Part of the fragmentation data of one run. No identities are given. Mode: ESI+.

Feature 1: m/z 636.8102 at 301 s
m/e: 534.219, 516.209, 441.250, 440.249, 427.252, 315.172, 314.169, 309.144, 302.169, 230.157, 229.153, 217.118, 212.102, 185.091, 184.108, 183.148, 167.081, 159.076
Intensity: 19, 7, 4, 19, 5, 10, 55, 6, 6, 13, 100, 10, 19, 5, 5, 7, 8, 7

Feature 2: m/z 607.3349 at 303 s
m/e: 594.323, 399.202, 366.220, 365.218, 337.222, 261.122, 252.132, 245.128, 231.115, 230.113, 217.132, 213.159, 213.085, 211.143, 185.164, 183.149, 155.081, 136.075
Intensity: 6, 5, 4, 19, 20, 5, 5, 7, 13, 100, 7, 12, 11, 4, 12, 10, 7, 8

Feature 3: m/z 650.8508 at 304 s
m/e: 609.343, 594.324, 581.344, 366.219, 365.217, 337.222, 300.191, 252.133, 245.128, 244.129, 231.116, 230.113, 213.086, 201.122, 183.149, 173.128, 155.080, 136.075
Intensity: 8, 11, 4, 4, 19, 15, 24, 4, 6, 6, 10, 100, 10, 25, 6, 10, 4, 4

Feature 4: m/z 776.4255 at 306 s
m/e: 726.423, 725.419, 708.410, 707.410, 626.351, 584.325, 583.326, 496.276, 395.264, 379.198, 352.204, 351.201, 331.161, 280.093, 279.090, 246.116, 245.112, 230.113
Intensity: 10, 24, 6, 10, 10, 8, 23, 21, 7, 21, 7, 37, 10, 7, 41, 11, 100, 13

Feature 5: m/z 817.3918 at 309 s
m/e: 817.396, 808.490, 728.221, 727.218, 680.396, 656.325, 630.243, 629.242, 580.164, 482.187, 277.102, 244.128, 230.115, 229.155, 228.172, 226.119, 215.137, 213.121
Intensity: 17, 14, 33, 100, 12, 10, 15, 49, 13, 12, 10, 53, 10, 10, 12, 10, 10, 10

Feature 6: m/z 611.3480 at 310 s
m/e: 584.326, 583.323, 492.316, 455.265, 427.271, 401.185, 395.265, 355.161, 342.180, 296.195, 286.140, 247.113, 246.115, 245.112, 229.153, 197.127, 169.133, 120.080
Intensity: 7, 15, 5, 8, 5, 5, 9, 6, 12, 18, 4, 6, 12, 100, 11, 13, 6, 4

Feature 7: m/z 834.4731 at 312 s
m/e: 726.424, 725.420, 708.409, 707.409, 626.352, 584.326, 583.325, 496.313, 472.238, 395.263, 345.182, 344.180, 331.160, 296.196, 245.111, 230.113, 227.102, 215.138
Intensity: 21, 59, 12, 23, 17, 8, 21, 6, 7, 8, 17, 100, 20, 9, 6, 35, 17, 8

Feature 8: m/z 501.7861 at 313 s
m/e: 408.190, 399.201, 384.232, 383.227, 286.175, 261.122, 245.127, 233.127, 230.156, 229.153, 218.135, 217.133, 213.158, 186.167, 185.163, 155.080, 136.075, 120.080
Intensity: 6, 15, 8, 42, 26, 13, 34, 11, 13, 100, 7, 36, 32, 7, 52, 20, 27, 8

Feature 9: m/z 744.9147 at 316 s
m/e: 687.401, 686.400, 625.378, 624.876, 607.305, 551.291, 550.286, 438.204, 437.202, 410.208, 409.207, 339.135, 338.133, 310.212, 230.157, 229.154, 197.127, 169.132
Intensity: 6, 10, 6, 6, 8, 7, 17, 14, 61, 7, 36, 6, 32, 5, 14, 100, 12, 36

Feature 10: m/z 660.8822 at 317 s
m/e: 584.325, 583.323, 555.327, 492.319, 455.263, 454.227, 395.264, 345.184, 344.181, 342.179, 326.171, 296.196, 247.128, 229.117, 227.102, 199.107, 197.128, 169.132
Intensity: 10, 30, 6, 8, 13, 6, 17, 17, 100, 11, 8, 33, 8, 15, 46, 22, 21, 9

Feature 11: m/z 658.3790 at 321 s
m/e: 655.386, 584.327, 583.323, 530.297, 472.289, 455.265, 427.270, 342.178, 336.154, 333.148, 332.145, 246.116, 245.113, 235.092, 229.155, 215.139, 211.143, 185.090
Intensity: 10, 10, 32, 8, 11, 17, 9, 18, 8, 15, 94, 15, 100, 8, 13, 8, 8, 12

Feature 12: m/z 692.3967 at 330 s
m/e: 583.322, 478.265, 421.244, 393.249, 344.178, 342.182, 308.159, 280.164, 272.161, 245.126, 244.128, 229.154, 227.100, 216.140, 215.138, 209.091, 199.107, 155.081
Intensity: 14, 21, 20, 24, 17, 11, 15, 19, 41, 15, 23, 10, 18, 10, 100, 15, 11, 27

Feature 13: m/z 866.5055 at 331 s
m/e: 657.358, 656.358, 638.350, 572.344, 544.277, 475.281, 474.278, 473.275, 376.222, 344.178, 342.180, 308.197, 245.127, 244.128, 230.113, 229.152, 228.131, 215.137
Intensity: 3, 11, 5, 6, 3, 7, 25, 100, 6, 6, 8, 3, 3, 6, 3, 4, 3, 4

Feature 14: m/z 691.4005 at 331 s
m/e: 583.326, 574.250, 412.186, 411.187, 383.192, 344.179, 342.187, 340.151, 272.160, 267.133, 245.115, 244.127, 229.154, 227.103, 225.120, 215.136, 211.146, 136.075
Intensity: 17, 10, 19, 45, 16, 26, 10, 37, 13, 12, 25, 100, 25, 14, 10, 20, 11, 22

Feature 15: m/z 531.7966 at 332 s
m/e: 409.246, 397.210, 391.231, 308.196, 284.121, 275.174, 272.161, 231.114, 230.154, 229.154, 219.132, 216.141, 215.138, 211.140, 197.127, 187.108, 183.113, 169.134
Intensity: 10, 6, 8, 11, 15, 15, 22, 6, 7, 34, 8, 13, 100, 6, 17, 6, 22, 19

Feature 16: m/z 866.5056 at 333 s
m/e: 698.385, 657.364, 656.361, 638.344, 573.341, 572.347, 544.278, 474.279, 473.274, 409.246, 376.225, 344.183, 342.179, 244.130, 230.110, 229.154, 215.134, 200.141
Intensity: 6, 6, 16, 7, 5, 6, 4, 29, 100, 5, 8, 5, 8, 14, 5, 8, 5, 4

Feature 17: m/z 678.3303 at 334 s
m/e: 647.304, 535.218, 534.219, 516.209, 441.252, 440.249, 436.181, 343.196, 270.107, 245.128, 244.128, 242.112, 230.156, 229.154, 212.103, 199.070, 185.092, 167.080
Intensity: 15, 7, 25, 6, 5, 25, 5, 5, 10, 6, 9, 5, 10, 100, 19, 20, 7, 9

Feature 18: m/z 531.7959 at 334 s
m/e: 409.241, 391.236, 308.196, 275.174, 272.161, 244.128, 230.158, 230.113, 229.155, 216.142, 215.139, 211.143, 197.128, 183.150, 183.114, 169.134, 155.080, 136.074
Intensity: 9, 8, 10, 18, 8, 5, 5, 6, 52, 11, 100, 9, 9, 8, 13, 7, 6, 5

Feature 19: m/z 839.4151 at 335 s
m/e: 645.337, 644.333, 643.329, 593.295, 497.280, 496.276, 480.208, 468.281, 398.211, 397.207, 369.212, 285.126, 284.123, 256.128, 247.128, 245.114, 213.160, 155.081
Intensity: 6, 23, 58, 5, 8, 29, 10, 8, 14, 68, 31, 17, 100, 12, 6, 7, 5, 11

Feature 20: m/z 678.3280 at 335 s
m/e: 647.303, 535.219, 534.219, 516.208, 440.249, 314.150, 270.109, 268.135, 246.131, 245.124, 244.129, 230.158, 230.111, 229.154, 212.101, 199.071, 185.088, 167.080
Intensity: 11, 7, 24, 8, 23, 7, 10, 6, 7, 20, 24, 20, 6, 100, 22, 22, 6, 6

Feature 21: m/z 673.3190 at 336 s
m/e: 268.135, 267.133, 245.130, 244.128, 227.102, 226.118, 147.076
Intensity: 3, 24, 12, 100, 7, 4, 16

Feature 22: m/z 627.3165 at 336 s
m/e: 625.372, 624.035, 425.221, 342.131, 341.139, 340.131, 325.173, 316.128, 270.125, 245.134, 244.129, 229.150, 217.138, 215.138, 209.092, 197.130, 130.063, 104.051
Intensity: 16, 24, 27, 14, 19, 100, 21, 17, 15, 27, 20, 20, 65, 18, 39, 25, 23, 15

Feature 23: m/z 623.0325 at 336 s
m/e: 623.032, 558.016, 541.007, 540.008, 478.982, 477.989, 475.993, 457.982, 455.987, 415.971, 413.978, 393.971, 353.955, 351.959, 331.954, 290.927, 289.942, 229.156
Intensity: 100, 36, 13, 100, 6, 37, 23, 7, 21, 14, 14, 21, 6, 8, 9, 6, 8, 7

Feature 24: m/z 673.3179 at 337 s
m/e: 430.197, 396.159, 268.134, 267.134, 245.128, 244.128, 233.131, 229.154, 227.102, 226.116, 147.077, 130.050
Intensity: 2, 3, 4, 29, 16, 100, 2, 4, 8, 2, 17, 2

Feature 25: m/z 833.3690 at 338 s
m/e: 574.252, 546.256, 424.189, 423.187, 412.190, 411.187, 384.197, 383.193, 344.165, 341.153, 340.149, 261.126, 260.123, 229.153, 225.121, 197.128, 185.091, 136.075
Intensity: 8, 5, 3, 6, 10, 45, 3, 15, 3, 6, 29, 11, 100, 4, 6, 4, 9, 10

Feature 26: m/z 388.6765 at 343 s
m/e: 383.192, 341.153, 340.149, 312.155, 229.115, 226.125, 225.122, 204.106, 203.101, 198.130, 197.127, 187.070, 185.092, 159.076, 141.065, 137.079, 136.075, 119.048
Intensity: 5, 9, 54, 4, 4, 6, 48, 10, 100, 11, 91, 4, 13, 9, 4, 4, 68, 4

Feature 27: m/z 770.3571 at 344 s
m/e: 541.244, 443.183, 442.180, 414.186, 411.186, 383.187, 340.149, 330.101, 329.180, 329.097, 231.117, 230.113, 229.154, 225.124, 213.086, 203.102, 197.126, 136.075
Intensity: 4, 5, 34, 6, 12, 6, 17, 5, 5, 34, 13, 100, 7, 4, 9, 26, 3, 3

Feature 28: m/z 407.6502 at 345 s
m/e: 404.110, 392.113, 365.146, 364.136, 342.133, 341.133, 324.124, 293.151, 261.087, 247.084, 238.077, 225.123, 204.138, 198.129, 197.128, 136.076, 120.080, 107.050
Intensity: 12, 13, 14, 62, 30, 14, 13, 11, 12, 20, 23, 27, 33, 18, 100, 36, 13, 15

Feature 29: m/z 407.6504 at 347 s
m/e: 407.655, 406.122, 376.153, 364.133, 354.157, 351.173, 343.134, 342.138, 299.094, 294.142, 238.078, 225.123, 215.139, 203.101, 198.133, 197.128, 136.074, 120.082
Intensity: 14, 13, 11, 11, 12, 19, 11, 14, 9, 15, 11, 16, 12, 17, 19, 100, 10, 16

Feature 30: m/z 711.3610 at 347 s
m/e: 709.316, 698.388, 673.335, 617.326, 599.318, 526.271, 440.250, 429.216, 428.213, 331.160, 323.170, 278.150, 230.112, 229.153, 226.117, 212.138, 212.101, 195.111
Intensity: 23, 17, 23, 8, 10, 8, 12, 30, 100, 18, 23, 10, 9, 33, 10, 9, 11, 7

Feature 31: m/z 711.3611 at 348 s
m/e: 709.315, 698.386, 674.340, 673.340, 617.330, 599.317, 526.270, 440.250, 429.216, 428.213, 331.159, 323.168, 294.181, 278.149, 230.112, 229.153, 226.118, 195.112
Intensity: 25, 19, 9, 23, 12, 12, 12, 17, 26, 100, 25, 22, 9, 10, 10, 43, 10, 9

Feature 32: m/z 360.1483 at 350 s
m/e: 360.148, 358.132, 345.183, 345.126, 344.129, 343.123, 333.135, 333.086, 332.129, 244.096, 243.090, 233.168, 217.087, 216.078, 170.060, 156.102, 149.076, 121.084
Intensity: 100, 2, 1, 2, 3, 6, 1, 1, 1, 2, 13, 1, 1, 2, 1, 1, 2, 1

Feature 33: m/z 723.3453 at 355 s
m/e: 720.360, 647.304, 535.220, 534.220, 441.251, 440.248, 439.289, 379.197, 360.137, 343.199, 289.102, 280.198, 244.128, 230.156, 230.113, 229.154, 212.100, 146.080
Intensity: 7, 5, 5, 22, 8, 33, 17, 7, 15, 8, 17, 7, 5, 18, 4, 100, 25, 6

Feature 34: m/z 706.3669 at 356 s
m/e: 609.341, 594.319, 574.289, 412.222, 411.222, 383.228, 365.219, 337.221, 312.155, 252.132, 245.117, 244.130, 231.109, 230.112, 229.151, 213.087, 211.140, 183.147
Intensity: 16, 14, 11, 8, 31, 25, 16, 18, 16, 9, 10, 7, 10, 100, 7, 9, 6, 7

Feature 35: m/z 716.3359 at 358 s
m/e: 534.218, 440.251, 439.285, 385.216, 346.125, 343.202, 314.136, 275.087, 247.092, 245.111, 244.133, 231.115, 230.157, 230.114, 229.153, 217.118, 212.101, 186.124
Intensity: 22, 32, 12, 10, 15, 11, 11, 21, 11, 24, 12, 16, 17, 49, 100, 26, 16, 16

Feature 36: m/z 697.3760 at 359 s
m/e: 452.195, 396.178, 380.212, 352.222, 329.155, 268.134, 267.134, 257.110, 245.114, 244.130, 229.154, 227.106, 217.118, 211.141, 207.113, 204.109, 203.101, 116.070
Intensity: 14, 14, 17, 17, 13, 21, 100, 17, 33, 47, 52, 15, 82, 17, 16, 14, 23, 13

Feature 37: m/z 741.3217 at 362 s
m/e: 496.184, 353.158, 284.121, 244.129, 244.094, 230.156, 230.115, 229.154, 229.117, 227.102, 215.142, 212.138, 212.102, 211.141, 196.077, 195.075, 183.148, 167.081
Intensity: 13, 27, 17, 31, 16, 17, 15, 100, 21, 20, 12, 13, 29, 13, 17, 80, 17, 51

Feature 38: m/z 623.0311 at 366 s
m/e: 623.032, 559.027, 558.016, 541.007, 540.005, 478.979, 477.990, 475.993, 457.984, 455.986, 415.972, 413.977, 395.967, 393.968, 351.959, 331.952, 289.943, 269.936
Intensity: 100, 5, 29, 12, 95, 5, 35, 22, 9, 17, 12, 14, 5, 18, 8, 10, 6, 5

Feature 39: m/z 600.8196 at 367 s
m/e: 411.222, 383.227, 372.167, 360.189, 326.204, 312.157, 284.127, 275.113, 273.133, 247.117, 245.139, 245.112, 229.155, 217.135, 211.143, 183.148, 136.072, 116.070
Intensity: 32, 51, 27, 67, 28, 19, 19, 100, 23, 65, 55, 25, 80, 27, 100, 70, 19, 22

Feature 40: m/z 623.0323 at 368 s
m/e: 623.034, 559.020, 558.017, 541.011, 540.005, 477.991, 475.994, 457.986, 455.987, 415.970, 413.973, 393.970, 353.955, 351.957, 331.954, 289.943, 269.936, 229.155
Intensity: 100, 7, 33, 11, 95, 34, 19, 6, 16, 16, 12, 21, 5, 6, 10, 5, 5, 5

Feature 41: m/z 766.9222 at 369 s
m/e: 682.392, 607.346, 584.331, 583.323, 509.277, 508.275, 480.279, 455.263, 410.214, 409.207, 381.213, 345.185, 344.181, 342.177, 310.137, 244.128, 229.149, 227.102
Intensity: 12, 26, 21, 57, 32, 75, 16, 15, 15, 79, 30, 17, 100, 12, 12, 18, 11, 30

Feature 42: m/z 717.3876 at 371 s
m/e: 682.392, 607.346, 584.328, 583.322, 509.280, 508.276, 480.280, 455.266, 410.211, 409.206, 381.212, 342.181, 310.136, 246.114, 245.113, 229.152, 197.128, 169.133
Intensity: 6, 12, 13, 36, 13, 43, 10, 11, 11, 42, 16, 10, 11, 11, 100, 8, 5, 7

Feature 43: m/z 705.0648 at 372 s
m/e: 638.344, 584.320, 583.325, 472.290, 455.265, 411.188, 383.191, 342.180, 340.149, 254.148, 246.114, 245.113, 244.128, 230.113, 229.152, 227.154, 226.155, 197.128
Intensity: 12, 8, 25, 8, 16, 11, 8, 16, 10, 15, 11, 100, 33, 15, 12, 7, 28, 7

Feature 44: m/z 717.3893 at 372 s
m/e: 682.390, 607.344, 584.327, 583.323, 555.328, 509.280, 508.275, 480.281, 455.264, 410.211, 409.206, 381.213, 342.182, 310.140, 245.113, 244.129, 229.155, 169.133
Intensity: 7, 11, 16, 39, 8, 12, 38, 13, 13, 10, 48, 24, 9, 10, 100, 7, 11, 16

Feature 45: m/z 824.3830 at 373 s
m/e: 647.307, 563.219, 562.213, 534.219, 492.176, 491.178, 473.167, 441.253, 440.250, 383.227, 376.150, 292.104, 288.121, 274.092, 230.156, 229.154, 217.082, 212.103
Intensity: 15, 9, 43, 25, 11, 64, 23, 9, 62, 8, 15, 8, 10, 14, 13, 100, 9, 24

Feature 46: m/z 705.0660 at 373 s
m/e: 638.346, 620.335, 584.324, 583.325, 472.289, 455.266, 427.266, 373.169, 342.180, 308.194, 254.149, 246.117, 245.112, 244.131, 230.116, 229.154, 227.101, 226.153
Intensity: 12, 8, 7, 28, 8, 10, 7, 7, 14, 8, 19, 11, 100, 11, 8, 16, 7, 21

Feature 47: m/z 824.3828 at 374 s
m/e: 647.304, 563.217, 562.215, 534.220, 492.181, 491.177, 473.168, 441.253, 440.251, 383.227, 376.150, 288.119, 275.102, 274.090, 230.156, 229.154, 217.084, 212.103
Intensity: 15, 9, 37, 30, 22, 55, 24, 12, 55, 10, 13, 12, 10, 35, 17, 100, 10, 19

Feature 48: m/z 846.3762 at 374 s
m/e: 757.376, 693.253, 675.240, 671.348, 670.337, 595.270, 454.197, 437.242, 426.198, 347.191, 324.156, 247.110, 245.114, 234.108, 229.154, 228.132, 217.083, 216.098
Intensity: 50, 29, 20, 22, 100, 31, 28, 20, 24, 23, 19, 30, 44, 70, 24, 21, 19, 22

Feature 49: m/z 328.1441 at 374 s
m/e: 328.143, 314.120, 313.120, 311.112, 310.133, 285.143, 283.127, 259.121, 211.080, 208.075, 184.074, 183.090, 145.076, 144.047, 143.061, 137.069, 130.065, 120.079
Intensity: 37, 15, 100, 4, 3, 6, 9, 7, 9, 3, 10, 19, 4, 5, 7, 4, 4, 4

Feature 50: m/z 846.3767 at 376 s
m/e: 837.394, 757.376, 708.364, 693.250, 671.343, 670.338, 595.272, 583.319, 576.167, 454.189, 452.182, 324.156, 245.111, 234.107, 230.115, 228.132, 217.081, 216.097
Intensity: 13, 30, 13, 36, 30, 100, 29, 14, 22, 15, 13, 18, 15, 44, 14, 18, 19, 23

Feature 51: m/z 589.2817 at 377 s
m/e: 417.233, 399.219, 360.188, 304.149, 286.139, 268.130, 263.145, 258.143, 240.132, 229.114, 189.124, 173.056, 171.112, 145.062, 143.117, 132.101, 127.049, 120.081
Intensity: 17, 16, 22, 67, 64, 29, 23, 36, 100, 16, 22, 68, 14, 28, 21, 15, 24, 33

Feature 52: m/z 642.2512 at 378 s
m/e: 496.185, 381.157, 353.162, 262.104, 245.082, 244.093, 230.112, 229.153, 227.066, 215.141, 196.079, 195.075, 185.053, 183.152, 168.085, 167.081, 147.076, 130.067
Intensity: 4, 11, 11, 11, 8, 4, 8, 8, 4, 5, 16, 100, 8, 5, 10, 82, 9, 5

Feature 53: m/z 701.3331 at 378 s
m/e: 534.212, 482.183, 454.185, 440.246, 344.185, 316.114, 288.117, 245.112, 245.077, 244.128, 230.155, 230.110, 229.154, 227.100, 227.069, 226.155, 212.104, 185.088
Intensity: 17, 8, 8, 23, 8, 12, 18, 18, 16, 18, 14, 20, 100, 9, 14, 10, 17, 13

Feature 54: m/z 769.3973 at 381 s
m/e: 541.247, 443.185, 442.181, 414.185, 330.097, 329.097, 328.220, 326.207, 311.085, 245.112, 244.127, 230.158, 230.116, 229.155, 227.102, 215.139, 183.150, 102.054
Intensity: 9, 15, 43, 16, 8, 53, 10, 7, 6, 12, 8, 16, 9, 100, 6, 5, 5, 11

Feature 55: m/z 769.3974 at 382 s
m/e: 541.251, 443.185, 442.183, 414.187, 406.196, 342.172, 339.158, 330.102, 329.097, 326.161, 245.119, 244.130, 230.151, 230.115, 229.155, 217.136, 183.144, 102.057
Intensity: 8, 12, 30, 10, 8, 6, 5, 12, 37, 5, 8, 11, 9, 8, 100, 7, 7, 10

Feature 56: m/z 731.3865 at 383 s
m/e: 729.365, 584.330, 583.325, 536.270, 455.262, 438.206, 437.206, 428.213, 409.206, 384.211, 344.181, 245.113, 230.110, 229.155, 217.127, 215.139, 212.102, 169.134
Intensity: 12, 13, 29, 24, 12, 13, 23, 14, 15, 14, 18, 100, 11, 33, 11, 14, 14, 19

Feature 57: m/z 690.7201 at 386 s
m/e: 638.356, 584.328, 583.327, 455.260, 440.256, 411.188, 409.239, 406.190, 397.204, 342.182, 246.119, 245.113, 244.129, 230.156, 229.152, 215.139, 212.100, 186.118
Intensity: 11, 18, 29, 13, 10, 9, 11, 24, 8, 19, 9, 100, 12, 9, 42, 18, 10, 8

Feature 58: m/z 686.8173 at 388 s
m/e: 534.220, 453.158, 440.249, 344.180, 342.183, 340.158, 284.120, 245.113, 244.128, 231.099, 230.114, 229.154, 227.111, 215.137, 212.104, 167.081, 136.078, 116.070
Intensity: 12, 11, 18, 12, 11, 10, 13, 24, 19, 11, 15, 100, 10, 10, 17, 18, 11, 14

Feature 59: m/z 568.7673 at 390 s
m/e: 496.276, 397.204, 369.208, 312.155, 296.100, 284.125, 256.131, 231.098, 230.114, 229.155, 229.118, 215.142, 214.114, 201.125, 186.122, 169.098, 141.101, 120.079
Intensity: 16, 33, 16, 22, 14, 39, 13, 64, 20, 16, 12, 13, 20, 32, 100, 13, 13, 13

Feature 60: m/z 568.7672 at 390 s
m/e: 496.276, 397.209, 369.212, 330.168, 312.152, 284.123, 266.148, 256.127, 231.096, 230.111, 229.157, 229.119, 214.118, 201.123, 186.123, 169.097, 155.078, 141.102
Intensity: 14, 32, 17, 13, 21, 53, 17, 10, 38, 11, 13, 9, 26, 44, 100, 21, 10, 19

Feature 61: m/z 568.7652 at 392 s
m/e: 496.275, 429.233, 397.206, 369.212, 330.166, 312.154, 284.125, 231.097, 229.156, 215.138, 214.119, 201.122, 187.125, 186.122, 169.097, 155.082, 141.102, 127.086
Intensity: 17, 11, 32, 17, 9, 27, 60, 14, 12, 11, 20, 38, 11, 100, 15, 10, 9, 8

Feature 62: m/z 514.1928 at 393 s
m/e: 271.138, 267.121, 251.098, 245.117, 242.158, 241.159, 229.160, 227.120, 217.130, 196.074, 195.076, 183.149, 168.086, 167.082, 136.075, 126.023, 120.084, 116.070
Intensity: 6, 5, 5, 8, 5, 5, 8, 8, 6, 6, 46, 6, 12, 100, 7, 8, 6, 7

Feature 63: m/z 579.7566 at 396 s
m/e: 397.207, 369.208, 312.148, 284.121, 266.151, 244.130, 229.155, 214.117, 209.102, 208.109, 201.119, 187.128, 187.108, 186.122, 183.115, 169.097, 141.102, 127.085
Intensity: 8, 5, 5, 16, 5, 6, 12, 22, 5, 6, 13, 14, 5, 100, 5, 10, 17, 9

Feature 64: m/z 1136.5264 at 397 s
m/e: 1136.528, 1039.549, 1038.549, 925.423, 924.421, 923.413, 838.433, 827.451, 826.438, 825.438, 710.390, 709.389, 625.319, 610.321, 497.279, 496.276, 397.207, 284.124
Intensity: 100, 11, 22, 13, 45, 99, 10, 9, 25, 49, 12, 22, 16, 28, 10, 30, 42, 18

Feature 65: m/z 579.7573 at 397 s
m/e: 527.214, 496.278, 398.208, 397.209, 369.215, 312.151, 284.125, 266.147, 244.127, 236.101, 229.153, 214.120, 208.105, 201.122, 187.125, 186.123, 169.097, 141.100
Intensity: 4, 5, 5, 11, 6, 13, 20, 5, 6, 4, 6, 29, 5, 14, 7, 100, 19, 11

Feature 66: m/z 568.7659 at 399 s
m/e: 496.277, 429.234, 398.209, 397.207, 369.212, 330.164, 312.155, 285.127, 284.124, 266.148, 214.118, 201.123, 187.126, 186.123, 169.096, 155.081, 141.102, 127.086
Intensity: 15, 7, 8, 40, 20, 10, 31, 10, 65, 10, 20, 36, 11, 100, 16, 14, 11, 7

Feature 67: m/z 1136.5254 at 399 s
m/e: 1136.526, 1039.556, 1038.550, 925.424, 924.418, 923.415, 827.439, 826.438, 825.436, 710.388, 709.391, 625.319, 611.323, 610.319, 497.277, 496.276, 397.205, 284.122
Intensity: 100, 13, 25, 14, 40, 88, 8, 22, 46, 9, 21, 14, 8, 22, 10, 27, 29, 18

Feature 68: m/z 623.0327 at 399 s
m/e: 623.031, 558.012, 541.014, 540.006, 478.985, 477.990, 475.993, 457.985, 455.986, 415.971, 413.977, 393.971, 351.957, 331.950, 289.941, 284.124, 273.132, 186.123
Intensity: 100, 30, 10, 86, 5, 41, 22, 5, 19, 15, 16, 18, 8, 8, 6, 6, 4, 4

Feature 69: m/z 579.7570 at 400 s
m/e: 497.272, 496.276, 424.219, 397.208, 369.215, 330.166, 312.153, 285.126, 284.125, 229.117, 214.118, 208.107, 201.122, 187.128, 186.123, 169.096, 141.102, 127.085
Intensity: 3, 5, 3, 12, 7, 4, 5, 3, 19, 3, 22, 6, 9, 12, 100, 14, 13, 8

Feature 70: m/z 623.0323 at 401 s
m/e: 623.031, 559.016, 558.015, 541.010, 540.006, 478.986, 477.989, 475.995, 457.984, 455.987, 415.974, 413.975, 393.969, 371.968, 351.958, 331.953, 289.942, 287.946
Intensity: 100, 5, 35, 10, 99, 8, 37, 25, 7, 19, 14, 14, 26, 5, 8, 13, 8, 6

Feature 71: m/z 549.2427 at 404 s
m/e: 484.162, 373.136, 369.138, 356.111, 355.122, 354.140, 258.111, 244.092, 241.080, 230.154, 230.113, 229.153, 227.067, 216.094, 215.136, 213.090, 195.079, 102.055
Intensity: 10, 9, 10, 9, 18, 9, 9, 25, 17, 9, 8, 100, 13, 10, 8, 8, 11, 9

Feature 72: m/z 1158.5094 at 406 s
m/e: 1158.502, 1137.521, 1136.535, 1061.558, 1060.527, 680.310, 619.201, 527.273, 527.203, 513.172, 440.258, 365.211, 344.172, 279.133, 245.110, 244.126, 229.158, 204.089
Intensity: 100, 7, 9, 17, 11, 8, 6, 8, 8, 7, 7, 7, 9, 11, 8, 8, 7, 7

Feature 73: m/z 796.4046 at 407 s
m/e: 580.299, 529.311, 528.304, 479.249, 366.164, 318.164, 313.199, 312.191, 294.182, 284.197, 268.165, 244.128, 229.152, 217.117, 212.146, 211.143, 199.106, 183.145
Intensity: 13, 15, 30, 12, 44, 61, 21, 100, 20, 14, 13, 12, 14, 91, 14, 60, 16, 38

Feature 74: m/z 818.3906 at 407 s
m/e: 818.391, 774.374, 756.408, 717.364, 464.285, 437.208, 428.213, 365.210, 360.197, 304.164, 245.113, 244.128, 230.111, 229.156, 215.140, 213.086, 211.146, 152.064
Intensity: 100, 9, 8, 9, 10, 8, 9, 12, 14, 9, 8, 16, 10, 15, 9, 11, 8, 8

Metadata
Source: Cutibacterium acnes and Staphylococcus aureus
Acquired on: maXis
Strain: KPA171202 and JE2
Treatment: coculture
Method: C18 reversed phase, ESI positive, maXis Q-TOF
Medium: BHI liquid medium
Setting: anaerobic culture
Material: culture supernatant XAD16 extract
Study: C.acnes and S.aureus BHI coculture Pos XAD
